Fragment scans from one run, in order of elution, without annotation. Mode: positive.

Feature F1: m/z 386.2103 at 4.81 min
90.9747	7.88
96.9921	8.29
112.1054	8.29
114.1236	8.42
161.9818	8.29
183.0629	63.57
184.0687	19.70
200.9203	8.70
201.0738	51.90
202.0768	7.88
203.9030	9.38
219.0833	100.00
226.8954	8.97
234.9533	7.75
237.0928	76.51
238.0969	11.68
240.0632	8.15
255.0997	18.07
269.9129	9.24
276.8388	9.51
299.9108	11.28
301.8740	8.70
334.3851	8.56
334.8703	8.83
339.2058	21.33
342.8657	8.56
349.0031	8.29
363.2043	14.54

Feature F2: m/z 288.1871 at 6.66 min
78.9178	5.23
84.0504	4.06
116.9327	4.61
116.9843	3.99
118.0592	4.20
133.0477	4.68
143.0970	4.06
144.1124	4.61
145.0500	4.54
146.0592	10.94
147.0330	5.78
147.0631	8.60
174.0493	7.50
175.0577	83.89
176.0619	18.58
183.0309	5.23
184.9411	5.02
186.0481	23.61
187.0569	8.88
188.0641	22.16
192.8908	4.20
200.0616	6.33
200.9429	5.02
214.0838	5.71
229.9014	4.47
241.0967	4.20
286.1700	16.31
288.1877	100.00

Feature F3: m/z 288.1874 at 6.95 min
71.9777	4.78
81.9809	4.14
111.0842	4.57
112.1012	4.14
142.0757	4.57
146.0558	8.78
147.0612	5.78
152.9547	4.71
170.0516	4.64
174.0520	4.78
175.0577	56.74
176.0625	7.42
177.0624	4.28
185.9406	5.14
186.0268	4.28
186.0491	37.55
187.0523	13.49
188.0655	9.70
196.9060	4.64
200.0664	4.71
202.0786	5.07
204.9040	4.21
234.9228	5.07
240.8960	6.35
246.0729	4.50
246.2664	4.35
286.1708	15.06
288.1867	100.00

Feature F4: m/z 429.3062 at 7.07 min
133.0647	18.49
138.9822	13.87
146.8739	17.63
220.1038	16.76
250.9361	14.73
256.0314	22.55
269.9096	17.63
273.0985	15.32
274.8368	17.05
281.0511	21.39
282.8947	17.05
290.6959	15.89
301.8947	16.76
314.0765	15.89
316.3260	16.76
318.8640	15.61
318.8889	15.03
321.1876	14.73
323.2227	19.95
341.8609	19.08
350.8597	14.16
354.3332	13.87
359.8585	17.35
368.8391	19.08
386.0127	17.35
390.8816	15.61
407.7573	16.48
429.3089	100.00

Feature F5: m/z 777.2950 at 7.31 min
140.0418	10.42
167.0792	12.71
177.9989	11.04
267.7148	11.66
327.2150	10.42
339.2108	10.42
404.9947	23.96
405.9861	10.63
421.0292	100.00
422.0342	27.49
422.0692	13.33
423.0363	18.54
429.0959	12.71
433.8017	10.83
463.0766	43.33
465.0770	15.42
468.2265	10.21
489.3072	14.17
515.0793	10.42
515.7776	10.63
588.7507	12.08
599.1486	10.42
621.6795	11.46
655.6722	11.66
671.7985	11.66
678.9525	13.12
701.1897	12.50
764.6844	10.83

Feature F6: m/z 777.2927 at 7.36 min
183.1736	16.88
195.0738	14.77
291.8229	13.99
300.7035	16.63
313.9849	17.68
345.0007	18.47
369.0399	22.42
403.0276	13.45
403.3272	19.26
404.9973	17.42
406.0280	13.72
411.0803	15.83
421.0308	100.00
422.0298	52.78
423.0189	20.58
424.0184	22.17
439.0457	24.80
456.1169	14.51
463.0742	60.16
464.0788	41.70
465.0800	20.58
499.0170	18.20
515.0701	19.79
562.2036	15.31
596.7798	13.72
608.6802	14.25
689.1749	15.04
690.1360	17.42

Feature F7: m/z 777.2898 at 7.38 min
172.0181	11.46
256.7130	14.64
334.9528	11.95
344.9992	14.64
369.0284	12.44
385.0247	12.19
387.0479	11.71
404.9932	39.75
407.0006	13.66
411.8281	11.71
413.8083	11.46
421.0301	100.00
422.0278	44.63
423.0214	56.10
439.0321	18.30
441.0407	14.15
444.0150	12.93
453.2540	14.15
462.7336	14.64
463.0760	46.09
466.0684	11.22
467.0695	11.22
487.1010	12.68
600.7515	12.68
603.2648	13.90
632.2178	15.37
669.1872	12.19
699.0003	14.39

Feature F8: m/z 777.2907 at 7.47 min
153.0618	15.60
167.0792	14.49
316.7436	12.26
369.0359	16.71
369.0705	16.99
376.2700	14.49
377.0073	13.37
383.9833	16.15
404.9919	22.56
421.0289	100.00
421.7156	12.26
422.0338	50.98
423.0273	33.72
425.0228	13.09
439.0424	12.26
445.0970	17.55
463.0781	38.16
464.0716	33.72
465.0678	15.32
495.0526	17.55
496.3014	15.88
515.0644	22.56
516.0734	14.21
566.9202	13.65
587.5062	17.82
638.7614	20.62
685.0768	12.54
693.2591	16.43

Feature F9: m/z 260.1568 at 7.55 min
60.0118	8.17
98.9312	7.32
116.9026	7.32
118.0625	8.05
133.0539	7.32
135.9204	7.93
141.1810	7.68
146.0531	10.49
147.0630	11.95
175.0576	100.00
176.0667	12.93
186.0468	23.17
188.0636	27.44
189.0713	7.07
191.9279	7.68
196.8781	8.78
198.9184	11.83
200.9197	12.93
214.0552	7.56
214.9554	7.68
218.9261	13.78
219.0810	8.05
232.9423	10.24
234.9392	24.02
236.9410	12.07
238.9058	7.68
258.1491	8.29
260.1569	79.49

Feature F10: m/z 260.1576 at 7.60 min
61.9126	6.71
95.9664	6.71
113.0445	8.83
118.0625	6.60
131.0328	6.71
145.9713	7.07
146.0567	11.31
147.0624	13.55
170.9528	7.18
175.0574	83.25
176.0615	16.61
184.0630	6.71
188.0651	15.31
189.0699	8.60
194.9155	6.83
194.9460	7.54
198.9115	17.66
200.9189	13.31
216.8991	7.07
216.9245	8.48
218.9339	12.37
220.0861	7.65
223.1300	7.07
234.9340	10.25
234.9605	7.54
252.8175	7.78
252.9393	11.78
260.1560	100.00

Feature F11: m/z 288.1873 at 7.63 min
115.8919	5.70
117.0403	6.40
130.0692	5.70
133.0487	6.20
135.8903	7.30
146.0556	17.20
147.0644	5.90
159.0861	6.80
162.1286	5.60
174.0496	7.90
175.0568	85.01
175.0911	6.10
176.0636	9.60
182.1440	6.50
186.0481	39.70
187.0501	7.70
188.0643	22.09
189.0735	10.10
201.0698	8.60
203.0830	6.30
212.9160	6.10
214.0814	6.10
242.1820	5.70
246.0885	5.80
271.1299	7.50
286.1391	6.10
286.1722	34.20
288.1880	100.00

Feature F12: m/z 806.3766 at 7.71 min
184.0792	11.13
185.1115	11.13
226.9403	8.61
244.1298	13.66
384.1626	10.08
419.0321	10.50
451.2574	9.03
524.7561	7.98
549.9244	11.35
568.2328	11.77
571.0432	9.24
582.7286	7.98
657.1603	11.55
659.7531	11.77
667.7524	10.08
672.2006	8.40
674.7609	10.71
675.3604	12.18
680.2021	15.33
680.7054	8.61
691.7568	7.98
710.3736	13.44
712.7825	10.50
716.0521	10.30
716.6909	10.71
739.4572	11.77
803.4795	7.98
806.3766	100.00

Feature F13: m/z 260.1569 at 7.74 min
69.9420	6.88
103.9633	8.68
120.1442	8.23
130.0592	12.06
131.0578	6.54
132.0388	7.67
146.0607	7.89
168.9277	5.98
175.0573	90.62
176.0610	20.41
186.0473	18.15
186.0856	6.31
188.0643	20.97
189.0703	16.24
190.0861	6.09
193.9364	7.33
198.9137	8.12
200.9224	10.03
201.9224	6.88
212.8986	7.33
216.9225	6.65
218.9308	19.73
219.9327	11.05
230.9254	7.67
234.9307	13.65
236.9345	10.37
242.1541	5.98
260.1568	100.00

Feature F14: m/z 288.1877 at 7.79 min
72.8800	5.02
104.0485	5.02
110.0594	5.98
116.9212	4.67
133.0418	5.19
146.0614	5.28
147.0619	7.22
154.0711	5.46
158.9231	5.02
166.9301	4.84
173.0723	5.02
173.8622	5.11
175.0568	68.41
176.0274	5.46
176.0606	13.38
181.0102	4.58
185.0682	4.49
186.0490	36.35
187.0552	7.84
188.0653	15.23
189.0739	10.13
201.0712	14.34
202.0825	9.24
237.8709	4.75
250.8573	5.02
251.1252	4.67
286.1698	11.09
288.1876	100.00

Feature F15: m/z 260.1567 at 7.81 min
113.8920	8.95
123.0768	7.30
128.9419	8.54
130.0578	7.85
134.0624	9.92
146.0544	12.81
148.0671	7.44
172.0677	16.39
175.0568	75.63
176.0634	20.67
185.9785	7.57
186.0484	36.65
188.0654	14.73
189.0758	8.81
190.0806	8.81
191.9361	7.85
198.9143	11.02
200.9260	9.23
201.0698	7.57
212.9189	8.54
216.9184	8.95
223.1657	7.57
231.1607	7.44
236.9415	8.54
245.1004	7.30
248.1197	7.85
258.1349	7.99
260.1570	100.00

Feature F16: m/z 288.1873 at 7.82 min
82.8802	5.00
104.0449	5.44
106.0587	6.07
109.1037	5.89
117.0532	4.91
136.9310	5.00
148.0666	5.35
151.0249	4.91
158.0542	5.00
163.1890	5.53
166.8453	5.44
174.0502	14.62
175.0574	57.71
176.0595	8.65
186.0483	34.16
187.0502	9.10
188.0616	32.57
189.0736	9.01
191.9334	6.78
198.9235	5.35
202.0785	7.76
222.9132	5.98
225.0565	5.08
226.9112	5.26
228.0924	5.17
249.9257	5.62
286.1704	18.02
288.1866	100.00

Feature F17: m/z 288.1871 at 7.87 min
105.0655	6.15
121.0966	6.49
121.9635	8.09
128.1166	6.04
128.9329	6.72
130.0583	9.68
133.0831	6.72
142.0591	6.15
146.0533	23.46
147.0620	11.96
161.1374	6.95
168.8812	6.38
169.0751	7.06
174.0475	11.51
175.0583	66.75
176.0676	13.21
186.0500	42.70
187.0502	12.65
188.0645	12.30
191.0801	7.75
192.8963	6.15
200.1011	6.49
202.0789	12.07
235.8994	7.40
239.9245	7.29
251.9106	6.72
286.1699	24.72
288.1863	100.00

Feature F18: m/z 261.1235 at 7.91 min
92.0440	7.29
107.0318	7.02
118.0625	6.76
124.8373	6.49
146.0557	7.29
148.0526	7.42
162.9528	11.13
165.1974	6.62
174.0668	6.88
174.9260	6.88
175.0570	100.00
176.0627	17.22
184.9032	7.55
188.0619	24.77
191.8617	7.02
198.9207	7.29
200.9199	7.15
212.0578	8.48
212.9131	7.55
216.9225	7.68
217.8844	6.88
218.9316	7.29
221.9550	6.88
232.0203	8.21
244.9198	7.02
245.7610	7.42
248.1271	8.34
250.8447	9.14

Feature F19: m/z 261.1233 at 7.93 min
73.0312	7.33
93.0352	5.91
146.0545	12.88
147.0620	10.28
161.0439	5.91
162.9122	8.98
163.9089	6.98
174.0458	6.38
174.8839	6.98
175.0581	100.00
175.0865	6.03
176.0595	18.09
179.1844	7.56
187.9094	6.26
188.0659	16.78
189.0728	5.79
190.0732	7.33
200.9143	18.09
201.9168	5.67
202.7939	9.10
205.9217	6.85
216.9489	8.28
234.9350	6.74
235.9483	6.74
236.9366	17.26
248.1303	6.03
259.2304	6.74
259.3264	6.15

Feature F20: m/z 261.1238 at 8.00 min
46.0703	7.97
56.9801	7.05
71.9035	7.05
80.0474	8.87
81.9665	7.97
96.9353	7.70
111.0821	7.31
128.9510	6.66
129.0684	7.57
130.0578	6.27
134.9356	6.92
146.0552	12.40
146.9004	8.75
147.0646	9.79
170.8618	7.18
174.0458	6.27
175.0578	100.00
176.0636	25.71
177.0555	6.14
188.0672	12.79
200.9193	17.10
204.0876	6.27
210.0034	6.92
210.9065	8.62
218.9247	7.05
236.9436	21.15
248.1240	7.31
261.1272	6.52

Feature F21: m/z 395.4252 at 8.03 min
98.9391	10.83
136.9263	10.05
163.8325	8.32
177.8689	7.85
184.9330	10.36
196.1615	8.32
227.2550	6.75
238.8689	7.06
245.8670	7.38
272.8882	8.32
276.9314	7.38
282.8780	7.69
289.0230	8.79
318.8285	6.75
322.8723	10.05
323.7593	8.32
324.2354	7.54
326.2227	8.79
328.2088	7.22
328.8433	7.85
333.8615	8.64
342.3465	8.16
345.9109	7.69
349.0365	8.16
361.1425	7.69
371.1521	7.69
393.1963	14.28
395.4252	100.00

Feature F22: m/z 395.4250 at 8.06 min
150.0195	11.80
154.9340	12.04
157.9942	14.36
163.0061	13.66
171.0386	9.72
182.1306	9.26
185.1278	12.50
194.9016	10.19
212.9189	9.95
213.9127	12.27
240.9115	13.20
274.9226	9.95
276.9215	9.95
281.2712	17.13
284.0903	10.88
293.1938	10.65
295.0359	14.12
297.1991	9.72
319.8273	9.95
329.8793	11.34
354.8825	19.91
358.8479	11.57
361.1576	11.11
368.8909	12.73
376.2970	10.42
377.8999	10.19
380.8482	14.36
395.4243	100.00

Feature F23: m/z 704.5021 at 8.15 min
184.0657	10.18
225.2183	9.78
244.1422	9.38
253.2446	14.58
265.2499	13.38
268.2521	12.77
289.7200	10.18
300.2536	10.98
325.2678	12.98
335.2440	12.38
339.2767	10.98
394.9070	8.98
401.3522	9.78
466.7772	10.98
476.7959	9.78
514.6851	10.38
516.3922	11.98
523.7496	11.58
536.3287	12.98
541.7780	10.18
543.7753	12.18
554.5050	9.38
563.4895	100.00
564.4911	41.11
565.4984	20.96
568.7687	10.78
612.7649	9.38
701.4688	9.38

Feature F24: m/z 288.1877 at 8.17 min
100.0979	8.12
105.1429	6.81
113.0509	7.46
146.0562	7.59
151.9821	8.51
153.9082	9.03
159.0636	6.68
163.1103	6.68
172.0677	7.20
174.0458	14.27
175.0565	91.60
176.0598	17.54
186.0494	57.86
188.0644	24.22
189.0683	7.72
190.0833	8.37
191.1351	7.59
192.8963	7.72
193.9890	7.46
200.0658	13.22
201.0774	10.08
203.1623	7.86
205.9046	8.25
239.8414	8.77
244.9883	11.39
258.1459	7.33
286.1708	30.10
288.1875	100.00

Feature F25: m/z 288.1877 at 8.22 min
83.9465	5.59
85.9355	6.75
103.0466	5.48
120.9938	6.01
130.0578	6.54
134.0555	6.01
146.0556	15.09
147.0631	8.86
173.0763	5.38
174.0523	10.55
175.0583	61.08
176.0587	16.98
177.0632	5.80
183.0578	6.22
186.0486	42.09
187.0484	10.02
188.0644	31.13
189.0682	9.28
198.0884	6.01
207.0650	6.65
210.9383	5.59
215.0837	5.59
215.1129	5.48
237.9200	5.70
244.1205	6.54
269.1063	6.43
286.1703	16.66
288.1878	100.00

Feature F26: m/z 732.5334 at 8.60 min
184.0721	7.23
212.8550	7.23
217.1188	9.55
255.8564	6.06
279.2566	13.42
288.9216	6.20
294.2608	9.03
306.1605	7.61
308.2837	6.58
342.1183	6.20
384.8061	6.06
411.1381	7.35
458.3114	7.23
463.1872	7.23
477.2955	5.81
494.3093	7.35
563.2794	9.42
575.2431	7.35
589.4995	11.10
590.5042	11.61
591.5158	100.00
592.5202	36.13
592.6858	7.10
593.5245	16.26
600.7026	6.71
636.2251	8.51
650.8883	8.51
670.6698	7.10

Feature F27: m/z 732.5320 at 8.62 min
95.0857	8.33
121.1010	9.97
162.9020	8.33
163.9977	8.33
164.9648	7.74
199.1677	10.27
280.2613	8.04
313.2610	15.17
339.2834	8.04
398.1032	9.23
412.9025	9.67
452.8602	8.78
540.3391	8.04
587.8967	7.89
588.0656	7.89
589.5045	18.75
590.2381	7.74
590.5109	13.99
591.5183	100.00
591.8629	8.93
592.5194	33.79
593.5142	9.82
593.5513	7.89
602.7421	11.61
610.7135	8.18
626.7284	8.04
670.7471	9.23
701.5320	8.63

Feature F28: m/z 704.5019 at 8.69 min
67.0254	9.28
109.0995	12.06
198.9684	11.51
203.8234	10.58
226.2179	9.83
268.2574	17.99
294.2745	9.83
313.2698	10.58
331.1739	9.09
343.2708	10.58
382.8070	10.02
437.2677	9.28
454.8094	9.28
462.2801	8.91
478.2824	11.13
532.1909	11.51
543.8448	13.54
559.4620	8.91
562.7928	10.21
563.4887	100.00
564.4850	31.18
565.5018	19.30
571.2571	9.46
611.7067	11.51
622.6965	8.91
655.3870	8.91
661.6959	10.58
702.2276	9.09

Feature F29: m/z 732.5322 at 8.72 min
120.9632	4.85
127.1436	5.32
150.1364	4.66
177.1587	5.80
184.0643	5.61
205.1945	5.32
228.0413	4.75
249.1935	5.51
262.2527	4.85
282.2712	4.75
283.2807	4.94
289.1278	5.51
313.2645	8.65
314.2775	4.66
354.3069	6.18
385.2198	4.94
402.8200	5.51
446.8738	5.61
462.6950	4.85
463.2942	5.32
476.9436	6.46
582.1860	6.27
589.5052	26.25
590.5037	10.27
591.5153	100.00
592.5238	37.35
593.5299	12.26
617.7331	4.85

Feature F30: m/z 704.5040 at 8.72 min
55.9801	8.97
109.0954	9.31
123.1111	8.63
125.0953	10.66
158.9557	9.47
199.9010	7.95
233.2308	10.15
240.2327	10.49
282.2661	10.32
305.2285	9.31
339.2804	9.31
347.2847	8.80
354.8500	8.29
362.9098	8.12
374.0316	10.15
439.8086	9.81
444.2722	8.46
488.1024	11.00
496.3634	8.63
554.4347	8.63
563.4882	100.00
564.4897	65.82
565.4977	18.62
575.7108	8.12
640.7183	9.14
641.1664	9.14
680.4304	9.14
685.3370	9.14

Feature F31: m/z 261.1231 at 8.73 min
97.1273	4.95
102.9598	7.19
130.0647	5.42
133.0509	5.98
146.0543	14.76
147.0621	10.55
159.0636	5.42
161.0414	9.62
162.0451	5.98
168.1711	4.57
172.0729	4.67
175.0572	100.00
176.0406	4.76
176.0618	8.87
188.0663	12.32
189.0735	8.50
190.0778	4.48
191.0581	4.39
193.0704	5.79
200.0964	5.69
202.0666	4.57
230.1246	5.04
233.1214	6.91
245.1160	9.06
249.1245	4.57
254.1666	5.04
259.2176	4.86
261.1253	8.31

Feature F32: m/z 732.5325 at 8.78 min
109.0986	11.09
142.8687	7.05
145.9593	6.11
165.1565	5.91
226.9510	7.98
279.2630	10.05
296.2945	5.91
299.1981	6.11
309.2903	6.11
313.2585	6.32
327.9206	6.01
395.4329	6.11
482.8433	10.26
509.5312	6.32
532.8152	6.01
547.7855	6.01
554.5330	6.43
573.7509	6.95
574.2418	6.53
589.5004	62.06
590.5049	18.97
591.5183	100.00
591.7111	7.15
592.5193	38.96
593.5311	12.54
611.2100	6.84
647.9078	6.43
730.5057	6.32

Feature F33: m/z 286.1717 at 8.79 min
72.8969	9.38
114.0768	9.05
129.0255	9.05
132.0781	9.54
133.9697	9.05
146.0554	28.44
160.0359	9.70
174.0540	10.36
175.0563	100.00
176.0607	21.39
183.1655	9.21
184.0684	9.21
186.0490	86.87
187.0606	23.85
188.0669	33.23
189.0664	13.16
189.0742	8.88
200.0574	11.02
200.1035	9.54
201.0729	17.93
202.0786	10.03
209.8794	9.05
228.1104	11.18
242.8944	9.21
250.2906	11.02
269.1650	10.20
270.1122	9.05
286.1682	62.35

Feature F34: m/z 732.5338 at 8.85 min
109.1018	5.42
121.0988	4.57
125.1286	4.33
127.1458	4.95
151.9135	4.72
155.0082	4.88
266.2523	7.28
279.2607	4.72
309.3078	4.10
311.2418	5.03
313.2739	4.57
313.3402	4.26
314.2519	4.72
353.2903	8.28
421.2051	4.41
527.1509	4.33
528.2749	5.03
564.7059	4.26
589.5012	53.96
589.6535	4.26
590.5049	23.68
591.3655	8.13
591.5141	100.00
592.5206	40.72
593.5329	8.13
607.7530	4.57
625.7527	4.64
665.7339	4.41

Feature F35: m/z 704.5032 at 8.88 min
109.1016	7.14
135.0083	6.38
156.0973	5.62
163.1458	6.05
219.0663	6.92
220.9338	5.84
226.9440	22.60
234.2233	5.62
239.2318	6.16
243.2200	6.16
278.0779	6.92
328.9515	6.16
353.2968	5.51
362.9144	8.33
387.8320	6.16
430.8116	6.27
463.2899	6.05
516.7990	6.92
534.3636	6.59
534.9844	5.51
539.3039	6.81
563.4873	100.00
564.2617	9.08
564.4887	32.32
565.4957	6.49
666.3293	5.73
670.4277	5.40
702.4332	5.94

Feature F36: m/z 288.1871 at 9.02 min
132.0799	7.20
146.0558	6.74
160.0937	6.04
174.0485	10.69
175.0568	49.71
176.0676	12.55
180.9193	4.99
182.8130	6.16
183.0740	5.23
186.0472	44.48
187.0508	19.86
187.0896	4.99
188.0653	17.31
189.0712	7.90
194.9043	6.39
197.7918	7.43
200.0686	11.27
201.0613	6.16
206.1415	7.55
210.2426	7.78
210.8805	5.34
214.8766	5.58
219.0751	5.11
222.8983	5.11
244.1173	8.36
285.9338	5.81
286.1667	7.09
288.1870	100.00

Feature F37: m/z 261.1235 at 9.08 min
46.9833	6.68
61.8891	6.98
65.9388	8.20
87.9179	7.28
101.0614	7.74
108.8794	7.89
115.9904	10.93
120.0396	6.98
120.0744	7.43
126.1118	10.77
135.0013	5.92
136.8775	11.83
138.0996	9.71
146.0530	6.22
147.0676	17.60
158.0892	8.20
171.0568	6.83
175.0576	100.00
176.0631	22.46
188.0634	24.89
189.0701	18.21
202.0779	10.77
203.1283	9.41
230.1155	7.28
235.9341	6.37
248.1238	7.89
259.1215	5.92
261.1267	11.54

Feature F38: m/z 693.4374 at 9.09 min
158.9582	16.49
181.0370	12.23
181.1521	11.70
184.0630	13.56
186.1223	17.55
208.9439	12.50
235.0783	12.77
242.9130	13.56
288.9081	18.88
311.2852	13.83
348.0153	11.70
356.9138	16.76
452.1578	13.56
469.7556	14.89
505.3328	22.88
506.7647	17.29
538.5974	13.56
551.7122	14.89
556.0939	16.49
596.2891	13.04
608.7684	12.50
622.3243	16.49
622.7164	12.77
629.0709	13.04
648.3180	14.10
690.3659	12.50
691.5423	12.23
693.4373	100.00

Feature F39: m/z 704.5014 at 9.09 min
123.1121	5.17
126.9149	6.85
149.1267	5.17
158.9557	5.51
177.1534	6.52
198.7917	6.96
226.9467	30.00
228.9480	5.39
239.2224	5.73
269.2564	5.17
313.2633	5.39
326.2658	5.39
362.9166	11.91
365.1527	7.64
368.9787	5.62
383.2898	5.39
399.7718	6.74
500.2529	5.28
502.5154	6.40
541.7641	6.52
563.3785	5.28
563.4871	100.00
564.4937	54.05
565.4985	20.79
585.7766	6.40
594.9493	5.62
640.0639	6.29
701.0474	6.40

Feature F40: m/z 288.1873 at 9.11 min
80.0331	9.16
82.9092	6.77
104.9146	6.30
119.1455	6.30
131.8514	6.18
146.0554	10.35
147.0571	7.61
158.0590	7.49
172.0755	5.59
175.0593	33.42
184.0738	9.16
186.0480	61.23
187.0527	5.47
188.0662	15.70
188.8841	7.14
190.0783	7.25
190.2232	6.30
200.0669	6.18
202.0735	12.13
202.9214	6.54
237.1015	7.01
240.9423	5.83
241.8942	6.30
272.1723	5.94
274.0591	6.42
275.2458	6.66
286.1738	9.39
288.1887	100.00

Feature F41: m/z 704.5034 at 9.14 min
109.0953	5.92
123.1143	5.29
164.0070	7.58
184.0688	5.71
216.9108	6.02
226.9457	28.66
233.2065	5.50
235.2216	6.23
239.2239	6.44
282.2829	5.82
294.9240	11.11
362.9166	11.32
367.2423	5.40
396.1887	6.13
414.2495	5.61
428.8157	5.40
430.9023	8.62
446.9453	5.50
455.2973	5.29
459.2061	5.29
505.7846	5.50
559.4479	6.65
563.4863	100.00
564.4880	34.47
565.4950	20.04
592.9328	5.50
672.4120	5.71
702.6923	6.02

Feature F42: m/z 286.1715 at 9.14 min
121.1601	13.45
134.0531	10.04
138.0411	10.23
141.1219	9.09
146.0552	23.86
146.1252	8.71
147.0596	13.45
154.8547	10.80
173.0737	8.90
174.0495	27.27
174.9050	10.42
175.0581	100.00
176.0596	9.85
184.0684	10.42
186.0502	82.03
188.0653	47.73
189.0703	20.64
190.0833	12.70
214.0831	11.55
215.0808	8.71
216.0961	8.90
218.8250	9.09
239.2933	12.31
244.1671	11.74
245.1128	10.99
261.0076	9.28
272.1330	9.47
286.1725	19.70

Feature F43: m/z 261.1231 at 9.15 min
48.0018	8.31
82.8729	11.30
89.9173	6.48
106.9577	9.64
119.0565	7.97
129.9807	7.48
143.9167	8.47
144.8440	10.30
146.0555	11.96
147.0617	8.97
148.0695	11.30
154.0686	9.97
162.0489	8.80
173.9881	12.13
175.0574	100.00
176.0650	11.96
177.0687	6.48
188.0644	27.25
189.0755	9.14
192.0877	8.31
199.9122	15.78
203.0914	9.47
212.9131	7.48
217.0719	9.80
239.2718	10.30
247.1068	9.47
248.1365	7.64
261.1222	16.94

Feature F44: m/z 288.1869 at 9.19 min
49.0214	6.52
91.0069	6.10
98.9114	10.13
99.8593	7.63
118.0538	7.21
130.0623	8.32
141.9430	8.32
146.0559	7.21
147.0620	5.96
159.0836	7.21
161.0414	9.30
167.8256	7.49
170.0982	7.07
175.0570	66.70
176.0620	24.55
186.0496	13.17
186.1557	8.32
187.0505	12.21
188.0635	15.54
201.0726	7.49
201.9027	6.79
202.0810	9.01
273.2201	9.57
275.1403	7.21
279.2034	7.49
286.1357	7.90
286.1735	28.98
288.1877	100.00

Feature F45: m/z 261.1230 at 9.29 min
72.0013	6.15
104.0506	4.87
106.0525	15.39
123.0724	9.74
138.9728	22.30
145.0428	11.54
146.0541	23.84
147.0626	30.26
158.0517	14.36
175.0570	100.00
176.0642	16.42
182.9152	10.77
184.7923	8.46
188.0629	31.02
189.0724	41.80
202.0808	14.62
204.9751	6.15
218.0900	13.85
219.0866	11.80
226.1469	15.13
244.0956	16.16
245.1097	5.13
247.0536	4.87
247.1224	11.03
248.1203	11.80
259.1791	12.56
261.1251	29.74

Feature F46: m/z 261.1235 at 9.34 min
46.0676	10.17
61.9580	14.62
93.0563	9.53
107.0442	13.34
120.1115	11.23
130.0587	12.93
134.0555	9.75
145.0092	11.87
145.0452	12.29
147.0614	13.56
149.0077	22.46
151.0615	12.71
162.0501	11.44
175.0560	100.00
176.0620	30.30
181.9025	11.23
188.0622	30.30
189.0710	18.86
190.0723	10.38
200.9203	11.44
200.9541	13.77
201.0726	10.17
231.7901	11.23
235.0722	9.95
244.1049	15.67
246.7411	16.53
248.1221	24.16
261.1225	30.93

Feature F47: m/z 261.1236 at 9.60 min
46.9098	9.72
55.0745	9.01
93.0275	8.65
97.0293	8.65
103.0466	10.25
119.0706	10.07
130.0610	9.19
146.0540	12.19
147.0652	26.68
152.9252	11.31
158.0523	8.83
162.0454	9.36
174.0511	9.36
175.0572	100.00
176.0063	10.42
176.0678	8.48
187.1086	8.31
188.0593	9.36
189.0730	24.91
202.0807	8.83
203.8604	7.78
221.0994	7.24
234.1024	15.91
241.9591	8.48
245.1076	11.31
248.1553	7.07
253.8274	9.36
261.1228	12.55

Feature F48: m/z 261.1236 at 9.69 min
66.9098	9.21
102.1380	9.86
105.0308	8.40
119.0652	8.07
147.0615	7.92
148.0613	10.99
158.0517	7.59
162.0476	7.75
163.8376	8.07
166.9095	9.37
174.0535	7.11
175.0571	100.00
176.0627	11.79
176.0881	10.02
186.0490	15.99
186.0898	9.05
188.0660	15.34
190.0723	10.50
200.1429	7.75
202.0666	7.11
222.1209	8.40
233.1032	7.43
234.1308	10.50
235.1301	8.89
245.1096	8.40
246.1041	7.59
247.1161	10.02
261.1215	48.78

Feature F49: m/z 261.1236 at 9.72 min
75.9044	11.91
76.0118	12.80
103.9998	13.68
116.0503	16.11
120.9019	10.37
130.0598	13.24
131.0624	10.81
137.9033	13.68
141.1550	8.38
146.0564	10.59
147.0629	31.33
164.1381	8.83
174.0458	11.03
175.0570	100.00
176.0621	65.97
177.0634	8.16
183.0874	10.15
188.0601	11.69
204.1018	11.91
217.0719	11.47
231.1818	9.93
234.1034	8.60
235.0051	11.03
245.1034	11.03
248.1105	12.58
249.7370	9.93
250.2119	13.68
261.1238	35.55

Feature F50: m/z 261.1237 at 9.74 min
67.8830	14.75
87.0918	10.41
93.0563	15.41
103.0486	8.68
106.9927	19.31
119.0696	13.88
130.0623	14.54
130.1667	16.05
134.8997	12.37
146.0565	14.97
147.0628	38.82
154.1476	11.71
158.0492	9.98
159.0635	14.10
161.0345	14.10
173.9540	10.63
175.0576	100.00
176.0614	27.76
178.8411	10.63
188.0676	18.87
189.0673	18.43
200.1035	8.68
218.9868	10.63
220.2632	11.28
245.1077	10.63
248.1168	10.63
249.1213	9.76
261.1251	34.06

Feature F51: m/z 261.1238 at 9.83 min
49.9350	14.11
61.0688	10.47
76.9145	15.32
89.9569	15.08
103.0486	13.14
104.0424	15.08
104.9350	12.17
146.0585	23.61
147.0616	30.17
161.0995	18.01
174.0539	12.66
175.0181	15.08
175.0568	100.00
176.0588	47.95
177.0607	10.71
179.2243	9.73
188.0660	19.46
189.0683	8.76
222.0824	10.71
227.8731	14.60
230.0853	16.55
236.1255	16.79
245.1139	19.95
246.0854	10.22
247.0849	11.19
247.1145	12.90
248.1245	9.73
261.1212	45.76

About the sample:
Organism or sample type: Pseudomonas aeruginosa
Instrument: maXis
This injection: method: maXis; extract: crude extract; strain: clinical isolate
Project: Pseudomonas aeruginosa clinic isolates crude extraction Dataset
MassIVE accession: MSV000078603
